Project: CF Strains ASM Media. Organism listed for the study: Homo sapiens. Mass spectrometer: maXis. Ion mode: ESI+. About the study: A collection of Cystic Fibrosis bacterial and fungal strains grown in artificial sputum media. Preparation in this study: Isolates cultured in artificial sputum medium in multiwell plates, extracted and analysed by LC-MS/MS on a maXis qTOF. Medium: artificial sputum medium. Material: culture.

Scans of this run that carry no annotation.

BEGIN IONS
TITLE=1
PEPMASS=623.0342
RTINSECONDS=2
287.9496 11
289.9408 10
291.9453 13
351.9675 10
352.9464 16
354.9412 16
393.9740 21
413.9751 18
415.9770 20
455.9875 25
475.9955 24
477.9875 66
478.9957 11
540.0070 100
541.0048 19
558.0167 41
558.0743 13
623.0349 90
END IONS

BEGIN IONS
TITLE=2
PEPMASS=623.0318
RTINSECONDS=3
99.0110 12
248.9207 8
289.9453 9
291.9373 9
331.9529 11
351.9598 11
371.9583 9
393.9696 17
414.9531 9
455.9861 18
475.9937 23
477.9940 38
478.9865 8
540.0094 100
541.0178 12
558.0162 27
559.0179 13
623.0333 97
END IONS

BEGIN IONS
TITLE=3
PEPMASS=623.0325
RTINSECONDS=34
210.0511 7
274.9326 12
289.9426 10
331.9533 15
351.9559 14
393.9715 15
413.9767 10
415.9747 14
455.9905 20
457.9812 9
475.9914 24
477.9898 40
478.9935 10
494.0034 8
540.0064 100
541.0118 11
558.0209 24
623.0350 76
END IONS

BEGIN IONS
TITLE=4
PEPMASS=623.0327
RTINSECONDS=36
125.9936 12
206.2626 12
329.9555 12
331.9589 32
351.9623 17
393.9695 26
395.9724 12
411.9748 15
413.9786 14
415.9734 29
455.9900 26
457.9871 13
476.0020 24
477.9924 45
540.0063 97
541.0065 22
558.0258 36
623.0322 100
END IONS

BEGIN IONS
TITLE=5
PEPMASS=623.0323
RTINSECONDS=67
146.0828 9
247.9358 11
331.0321 9
331.9546 28
353.9600 11
371.9662 11
393.9720 15
415.9731 21
416.9706 11
455.9886 19
457.9829 9
475.9970 29
477.9902 42
540.0080 100
541.0182 14
558.0164 27
602.0264 14
623.0334 68
END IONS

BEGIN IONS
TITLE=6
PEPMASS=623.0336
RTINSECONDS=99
244.9898 7
270.9252 11
333.9502 8
351.9527 13
353.9573 16
393.9719 22
413.9822 7
414.9759 7
415.9773 16
455.9894 9
475.9938 19
477.9919 45
540.0081 72
540.0878 9
541.0081 7
558.0173 26
559.0262 14
623.0364 100
END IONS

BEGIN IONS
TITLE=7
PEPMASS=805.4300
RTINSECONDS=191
213.1591 27
217.0853 25
256.0873 23
274.1081 25
359.2021 23
375.1525 27
429.2391 29
430.2411 26
462.1874 31
486.2475 24
569.2932 31
575.2728 27
593.2781 47
656.3359 24
769.4162 27
787.4239 23
788.4299 23
805.4332 100
END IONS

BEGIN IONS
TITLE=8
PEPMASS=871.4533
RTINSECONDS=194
116.0727 13
199.1032 14
202.1186 15
211.1419 14
255.1493 15
366.2447 18
399.1512 15
430.1945 100
444.1371 14
497.2748 13
514.6993 12
588.2554 17
703.3524 15
720.3951 16
738.4186 13
740.4358 13
868.5626 18
871.4578 69
END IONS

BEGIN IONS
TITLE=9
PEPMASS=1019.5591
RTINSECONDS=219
330.1718 16
391.9004 14
554.3210 14
557.2828 14
592.3267 17
638.3047 28
662.3160 18
674.3430 18
693.3715 15
740.8424 14
769.4113 46
787.4243 64
845.9886 15
883.5164 16
900.4981 31
901.5172 16
902.5483 14
1019.5561 100
END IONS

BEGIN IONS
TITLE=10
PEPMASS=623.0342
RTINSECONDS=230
120.0818 13
235.1439 17
274.9283 16
289.9428 11
320.1291 13
351.9581 21
361.1836 11
387.2005 10
393.9777 26
413.9788 16
415.9645 12
455.9884 18
475.9936 11
477.9927 37
478.9988 10
540.0065 73
558.0164 15
623.0328 100
END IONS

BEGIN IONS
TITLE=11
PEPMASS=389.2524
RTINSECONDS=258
103.1014 8
118.0513 9
123.1186 8
136.0757 7
149.0286 7
157.0796 7
165.1097 7
193.1403 7
202.1067 14
222.0887 7
238.1221 8
260.9478 7
285.1906 11
298.2133 7
327.2491 7
328.2243 7
387.2023 9
389.2527 100
END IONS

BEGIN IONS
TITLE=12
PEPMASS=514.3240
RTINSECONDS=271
89.0619 15
197.1193 15
200.1056 19
215.1298 100
217.0986 15
226.1208 14
244.1225 13
249.1736 14
257.0672 12
288.9796 13
303.1833 12
304.1918 13
307.0693 14
325.1200 14
348.2116 18
351.0067 17
365.1115 12
407.0930 13
END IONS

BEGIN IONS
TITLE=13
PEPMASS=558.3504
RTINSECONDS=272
86.1059 12
102.0565 11
131.0061 10
175.1506 14
181.0771 12
186.1219 10
197.0858 10
214.1244 10
215.1297 100
215.1582 9
216.1335 13
240.1293 10
256.1470 9
285.1705 10
331.8789 11
337.1178 9
369.2138 11
461.0261 10
END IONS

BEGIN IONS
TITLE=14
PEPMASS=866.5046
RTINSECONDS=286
120.0794 15
126.0529 13
143.0736 13
172.1227 14
247.0472 24
255.9499 13
291.1465 15
422.2806 12
473.2769 100
474.2843 59
475.2803 14
523.2214 13
572.3477 53
644.0090 32
652.7946 13
748.2466 12
764.4557 18
791.4337 12
END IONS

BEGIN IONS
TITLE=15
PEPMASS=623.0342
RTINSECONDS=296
125.9926 15
248.9874 12
352.0318 17
353.2279 24
353.9551 9
371.9722 14
393.9716 11
413.9803 10
415.9822 19
455.9848 11
475.9964 24
477.9924 54
540.0048 100
541.0121 21
558.0232 27
558.9972 9
621.4425 10
623.0319 78
END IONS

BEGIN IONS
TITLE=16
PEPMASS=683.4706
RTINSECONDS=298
120.0793 8
123.0424 8
177.1161 8
197.1194 9
244.1629 9
314.1355 9
326.1676 8
333.2057 11
341.2070 9
351.1856 11
351.2198 10
353.2316 100
353.2801 11
354.2345 22
355.8088 8
454.8623 11
465.1241 10
622.0314 12
END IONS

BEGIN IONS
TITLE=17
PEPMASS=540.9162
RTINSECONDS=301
153.0034 26
200.9552 24
202.9566 16
210.0684 35
274.0309 11
352.9487 51
353.9498 25
354.9466 88
355.9491 18
379.0359 100
380.0384 19
381.0324 77
381.0852 9
382.0382 22
459.9459 9
461.9383 10
538.9152 25
540.9147 40
END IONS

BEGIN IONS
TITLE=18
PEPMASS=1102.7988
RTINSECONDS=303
87.0474 5
538.9285 9
540.9147 44
541.9151 7
542.9120 48
543.9164 19
544.9160 4
545.9047 4
560.8972 46
560.9916 6
561.9041 17
562.8978 100
563.0746 5
563.8994 26
564.8946 42
565.8983 15
580.9021 5
603.9338 4
END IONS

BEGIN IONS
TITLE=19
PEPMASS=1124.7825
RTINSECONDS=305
237.1231 13
247.2696 11
365.1154 14
485.2158 14
525.6886 11
540.9033 16
541.6227 13
542.8539 18
562.8964 15
582.8782 100
583.8725 31
584.8785 68
585.8825 45
586.8719 39
587.8882 14
600.9112 10
603.8922 10
828.0460 13
END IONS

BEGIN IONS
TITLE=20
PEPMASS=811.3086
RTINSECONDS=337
97.1037 5
131.0038 4
184.0800 5
187.0587 4
344.0807 4
366.9980 4
409.1633 8
425.1377 100
425.2453 4
425.7188 5
426.1418 19
427.1300 16
428.1545 8
END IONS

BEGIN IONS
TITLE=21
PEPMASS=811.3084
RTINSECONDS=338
113.0049 5
129.0567 5
130.0183 5
215.1263 5
295.1559 5
298.2993 5
301.0936 5
313.8327 6
326.1713 7
337.2348 5
409.1627 9
424.8909 6
425.1380 100
425.1920 11
426.1402 24
426.2852 5
427.1426 9
427.2124 5
END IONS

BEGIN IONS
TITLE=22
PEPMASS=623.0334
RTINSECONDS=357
202.1112 10
329.9620 10
331.9556 14
353.9578 13
389.1117 10
393.9720 20
413.9798 12
415.9755 11
455.9850 28
476.0011 22
476.0816 9
477.0146 12
477.9891 44
518.9606 12
540.0087 84
558.0175 24
567.2467 9
623.0329 100
END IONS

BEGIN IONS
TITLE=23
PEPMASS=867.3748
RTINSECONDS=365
119.0903 7
437.1927 30
438.2004 5
453.1689 100
453.2300 4
454.1729 32
455.1735 13
456.1681 6
END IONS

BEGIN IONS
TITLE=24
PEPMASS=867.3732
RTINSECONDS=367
437.1966 13
453.1684 100
454.1720 28
455.1665 11
456.1751 5
END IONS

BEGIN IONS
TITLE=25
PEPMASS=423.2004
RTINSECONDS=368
105.0727 10
123.1174 9
127.1152 9
135.1174 11
152.0799 10
162.0411 8
167.0952 9
174.1366 10
175.1217 10
202.1100 10
202.9615 9
203.1173 12
247.0789 9
248.2395 8
285.9498 8
311.9865 11
327.1915 9
423.2010 100
END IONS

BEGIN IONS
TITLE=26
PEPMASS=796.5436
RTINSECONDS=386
124.9350 27
125.0572 25
133.0916 27
137.0979 28
177.1372 27
361.2401 24
403.1282 27
410.1430 33
442.2132 25
451.1603 27
488.1364 27
610.2593 25
643.0240 25
721.2205 24
739.2312 25
774.7457 25
794.8597 26
796.5477 100
END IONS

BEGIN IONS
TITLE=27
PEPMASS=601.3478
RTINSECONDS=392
109.1065 7
129.1673 7
164.9207 6
238.1619 6
255.1617 7
282.2801 8
301.1740 8
321.1394 7
321.1679 8
321.2462 8
322.2720 13
323.1610 100
324.1618 35
339.3038 7
371.1926 7
483.2502 7
484.5284 6
565.1660 6
END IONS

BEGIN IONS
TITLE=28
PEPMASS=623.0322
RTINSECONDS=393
349.9624 11
351.9557 13
352.9421 12
393.9716 27
413.9766 18
444.2620 10
455.9929 17
457.9762 17
476.0315 11
477.9875 30
478.9739 10
507.2550 16
540.0081 79
541.0024 18
558.0182 19
559.0258 14
568.8388 12
623.0350 100
END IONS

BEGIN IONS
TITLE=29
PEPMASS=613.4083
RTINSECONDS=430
133.1045 8
181.1601 6
245.1549 9
277.1777 7
277.2141 7
294.2243 6
308.3213 7
315.1581 100
315.1960 12
316.1602 21
316.2022 7
317.2085 73
319.2257 8
320.2589 6
321.2403 92
322.2430 34
343.2269 8
611.3729 6
END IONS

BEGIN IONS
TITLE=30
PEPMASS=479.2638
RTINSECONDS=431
62.0548 13
119.0860 10
141.0196 11
152.1438 12
169.0875 11
175.0481 11
184.0801 21
187.1676 13
206.1544 12
226.9318 12
243.0152 11
259.1945 13
335.0809 13
335.1609 11
341.3080 21
383.3145 13
477.3447 11
479.2615 100
END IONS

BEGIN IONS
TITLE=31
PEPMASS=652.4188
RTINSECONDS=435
136.0550 13
184.0751 100
236.1021 11
236.1694 11
282.2946 13
317.2128 31
321.3216 12
335.2558 11
337.1511 14
353.1483 12
353.1796 11
358.0588 12
465.3305 16
513.3745 11
562.3539 12
629.3423 13
649.3868 11
652.4232 25
END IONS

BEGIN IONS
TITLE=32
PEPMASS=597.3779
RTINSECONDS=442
301.1428 18
302.1451 7
319.2256 100
320.2295 16
321.2380 9
595.3821 18
597.3832 4
END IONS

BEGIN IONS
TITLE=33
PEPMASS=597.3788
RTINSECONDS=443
149.0256 5
193.0491 5
242.2874 7
253.0577 5
255.2824 6
278.1813 6
301.1435 13
302.1485 13
306.1749 6
317.1339 5
317.2033 7
319.2267 100
320.2284 22
321.2383 12
386.2231 5
407.2536 6
455.3628 5
595.3810 47
END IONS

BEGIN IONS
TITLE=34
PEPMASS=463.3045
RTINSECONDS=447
47.9678 7
102.0907 7
127.0323 7
135.1266 7
164.9274 7
188.0633 6
222.9635 6
231.0920 6
240.1386 6
258.1489 6
278.2211 7
284.0002 6
291.2856 8
337.1647 6
339.2307 6
367.1770 6
377.1905 8
463.3050 100
END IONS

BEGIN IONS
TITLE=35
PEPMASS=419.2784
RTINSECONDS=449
85.0669 10
86.1004 8
111.0439 8
121.0661 8
125.0705 12
136.0640 10
142.0644 9
149.0699 8
151.1473 8
172.2139 10
261.0152 8
292.1580 8
307.2121 11
333.1755 9
339.2159 9
362.2342 8
403.2877 8
419.2784 100
END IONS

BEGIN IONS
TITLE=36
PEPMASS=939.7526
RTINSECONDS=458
345.2359 23
357.2311 12
375.2430 5
639.4899 100
640.4915 37
641.4910 21
644.0430 4
END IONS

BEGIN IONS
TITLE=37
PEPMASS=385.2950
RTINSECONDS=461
77.0410 8
95.0172 9
96.0859 8
109.0621 7
111.1174 8
116.0342 8
163.1490 7
171.0786 7
215.0273 14
218.0901 7
221.1183 9
226.1510 8
233.0426 9
238.1193 8
250.2514 8
297.3047 11
368.9279 8
385.2942 100
END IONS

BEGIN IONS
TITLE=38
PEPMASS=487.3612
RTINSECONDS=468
122.1026 8
136.0733 11
147.0839 8
190.0886 9
197.0816 11
228.1189 11
240.8999 10
242.2915 11
289.1689 8
306.1642 10
314.3151 7
322.2339 8
337.1833 8
340.3188 8
376.2404 11
398.3449 11
406.2431 8
487.3605 100
END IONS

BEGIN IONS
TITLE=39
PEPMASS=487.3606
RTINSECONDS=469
118.0015 9
166.0868 9
184.0775 9
184.9872 10
209.1302 17
210.1103 10
211.1329 9
242.2779 9
243.2938 9
291.0988 9
297.2561 9
303.1006 9
356.2249 9
380.2650 9
404.2902 9
441.3925 10
467.3257 9
487.3599 100
END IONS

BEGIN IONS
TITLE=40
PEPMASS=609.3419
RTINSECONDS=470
97.1173 8
109.1043 9
216.1214 9
220.1435 9
232.1234 8
241.1251 8
256.3091 9
266.0718 8
270.0848 9
277.2072 9
297.2527 10
344.2354 9
383.1622 9
467.3682 12
468.3727 16
606.5472 9
607.3307 9
609.3392 100
END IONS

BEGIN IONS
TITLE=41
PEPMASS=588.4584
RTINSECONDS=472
133.0664 5
150.0618 5
163.0802 6
201.1277 5
207.1086 6
217.1250 5
267.0846 5
290.2065 18
293.1476 7
295.2274 5
297.1638 5
307.0171 5
321.2401 100
322.2483 13
323.2053 6
377.2515 5
439.2321 5
459.2906 5
END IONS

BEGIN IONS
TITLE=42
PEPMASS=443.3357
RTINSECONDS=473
90.0911 10
129.0161 9
136.0618 9
145.1066 9
159.0239 12
181.1227 16
234.1816 10
284.2676 11
290.2045 11
292.2908 11
333.2059 10
340.3209 13
341.3163 19
345.3210 9
399.2477 13
403.9471 14
440.4163 10
443.3345 100
END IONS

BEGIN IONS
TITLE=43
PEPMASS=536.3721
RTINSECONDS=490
216.0679 7
251.0478 20
251.1462 5
262.1920 6
307.1100 30
307.2059 6
309.1245 7
325.2168 6
340.3262 7
363.1742 57
364.1740 11
419.2371 16
420.2390 6
441.2169 17
475.2967 6
497.2804 100
498.2814 21
515.2888 9
END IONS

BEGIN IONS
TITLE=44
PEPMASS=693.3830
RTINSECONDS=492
123.1152 10
136.0733 11
163.1513 12
184.0754 71
215.1275 12
237.1093 12
242.2996 12
262.2048 12
325.7117 14
382.1552 10
399.7030 11
455.0954 11
497.2839 13
519.2581 12
622.1907 11
690.4748 11
691.4504 13
693.3801 100
END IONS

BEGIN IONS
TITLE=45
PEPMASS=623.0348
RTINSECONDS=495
125.9926 31
137.0956 25
264.2649 38
290.0113 29
290.9261 43
309.9499 30
326.0132 36
393.9663 51
413.9774 28
435.9886 28
455.9893 37
476.0021 39
477.9921 65
500.5111 24
540.0065 93
541.0094 28
558.0175 79
623.0345 100
END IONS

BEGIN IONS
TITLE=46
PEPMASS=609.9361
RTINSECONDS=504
108.0895 22
117.0938 38
137.1128 31
157.1178 44
170.1568 25
175.1338 61
186.1236 44
233.1756 50
331.2065 25
334.2010 36
353.2674 100
354.2646 36
389.2555 29
408.3097 25
447.2909 46
505.3320 32
510.4126 22
563.3783 42
END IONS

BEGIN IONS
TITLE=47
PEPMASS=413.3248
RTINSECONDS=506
91.0523 14
96.0821 10
99.0469 11
102.0909 10
109.0652 13
109.1005 10
132.0916 11
154.0674 15
166.1334 14
184.0727 17
188.0909 13
202.1136 11
264.2631 11
324.3350 14
327.0778 21
328.0915 13
329.7321 13
413.3269 100
END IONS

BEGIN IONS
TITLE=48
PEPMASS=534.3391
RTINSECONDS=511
132.1048 5
175.1161 4
214.8664 4
222.1112 5
335.2147 8
363.1665 9
366.1498 5
419.2420 5
422.2164 34
423.2166 9
424.2322 7
427.2615 4
474.2865 4
478.2771 7
479.2825 4
497.2983 4
532.5555 4
534.3391 100
END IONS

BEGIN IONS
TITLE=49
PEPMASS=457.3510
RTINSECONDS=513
107.0852 5
116.1068 6
127.0414 5
136.0641 5
139.1116 5
144.0801 6
145.0826 5
171.0782 5
202.0845 5
242.1790 7
295.2168 5
351.3383 5
373.2430 5
378.3150 7
382.3457 10
439.3527 6
455.4093 6
457.3515 100
END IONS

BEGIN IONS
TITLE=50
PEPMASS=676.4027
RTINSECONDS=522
173.1047 10
184.0739 55
243.1236 14
260.1652 23
261.1468 11
288.1620 12
324.1953 11
358.2429 10
442.2538 10
444.2432 15
525.1900 14
555.3329 11
616.3781 19
617.3899 11
617.4453 11
618.3873 15
637.3229 11
676.4043 100
END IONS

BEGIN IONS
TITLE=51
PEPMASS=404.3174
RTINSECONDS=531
86.0979 29
97.0664 21
107.0852 21
120.0445 21
120.0831 100
121.0826 24
126.0930 22
145.1066 25
148.0620 21
149.0602 25
150.1008 25
157.1120 25
182.0855 31
184.0759 56
216.0865 21
250.1852 22
264.2723 21
278.9145 21
END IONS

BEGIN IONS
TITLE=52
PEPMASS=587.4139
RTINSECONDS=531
179.1069 18
189.1301 27
217.1235 19
232.1340 22
247.1539 22
262.1456 31
280.1592 44
281.1427 74
282.1508 24
336.2152 20
354.2307 19
421.2557 100
422.2580 56
423.2599 22
528.3208 20
530.3456 29
585.3886 39
587.4128 77
END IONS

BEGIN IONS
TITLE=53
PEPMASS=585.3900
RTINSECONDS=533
184.0774 41
217.1222 26
260.1328 36
278.1455 26
281.1399 64
283.2607 23
289.1997 24
317.1853 41
322.1643 26
332.1854 21
335.1942 28
345.1805 21
397.3669 57
398.3688 27
416.1978 22
421.2557 100
525.3676 30
585.3881 44
END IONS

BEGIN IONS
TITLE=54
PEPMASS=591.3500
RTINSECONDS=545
190.1246 23
217.1279 32
235.1339 47
246.1173 32
251.1372 23
263.1284 40
281.1389 66
306.2774 45
307.2816 25
311.1666 27
311.3089 21
322.1649 28
337.2162 21
350.1588 30
531.3380 30
533.3389 24
588.5483 20
591.3513 100
END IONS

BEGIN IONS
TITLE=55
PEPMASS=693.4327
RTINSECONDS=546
117.0914 9
184.0759 10
260.1607 10
306.1700 13
315.2183 9
331.2183 8
334.1667 17
349.1773 9
350.1630 13
549.5069 10
551.4953 10
581.2873 10
630.4122 9
631.4129 11
690.4315 16
690.6288 9
691.4088 15
693.4326 100
END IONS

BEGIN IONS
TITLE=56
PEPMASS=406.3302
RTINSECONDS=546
93.0720 79
97.1018 59
109.0671 100
125.0595 64
173.1283 59
176.0358 78
183.0890 84
184.0757 60
191.1070 60
250.1854 58
264.2678 70
266.2830 64
284.2885 77
292.1549 60
351.3759 60
355.0483 64
360.3255 60
389.3040 60
END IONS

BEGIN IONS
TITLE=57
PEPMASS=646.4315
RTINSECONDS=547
105.0361 14
161.0837 12
184.0749 13
224.0990 14
263.0928 18
264.2693 46
265.1125 13
267.1240 13
320.1131 13
365.3005 15
422.1789 14
515.3807 16
534.3206 17
586.4116 18
643.3879 16
643.5294 19
644.4278 14
646.4351 100
END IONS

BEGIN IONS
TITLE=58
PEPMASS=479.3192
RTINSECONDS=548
97.0705 28
131.0877 51
159.0828 62
160.0900 25
184.1369 34
253.0699 35
283.1503 28
291.0761 100
294.1768 27
314.1571 33
331.1700 26
340.3414 29
347.1391 75
365.1974 29
403.2037 44
404.2073 33
425.1843 32
477.3306 68
END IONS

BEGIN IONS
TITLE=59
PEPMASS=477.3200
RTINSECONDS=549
107.0482 12
131.0868 16
143.0903 18
196.1048 12
220.0523 11
291.0785 54
347.1426 82
348.1466 15
362.1877 13
365.1936 36
366.2052 11
403.2043 100
404.2043 31
425.1881 14
459.2710 21
460.2714 13
475.3208 15
477.3159 82
END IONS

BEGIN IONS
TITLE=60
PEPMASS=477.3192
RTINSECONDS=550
95.0849 30
194.1583 27
231.1041 28
291.0769 84
292.0774 33
347.1430 100
348.3381 27
365.1960 76
366.1985 34
368.3093 27
403.2069 100
404.2199 36
425.1784 37
459.2627 34
475.2063 33
475.3063 33
475.3749 47
477.3195 100
END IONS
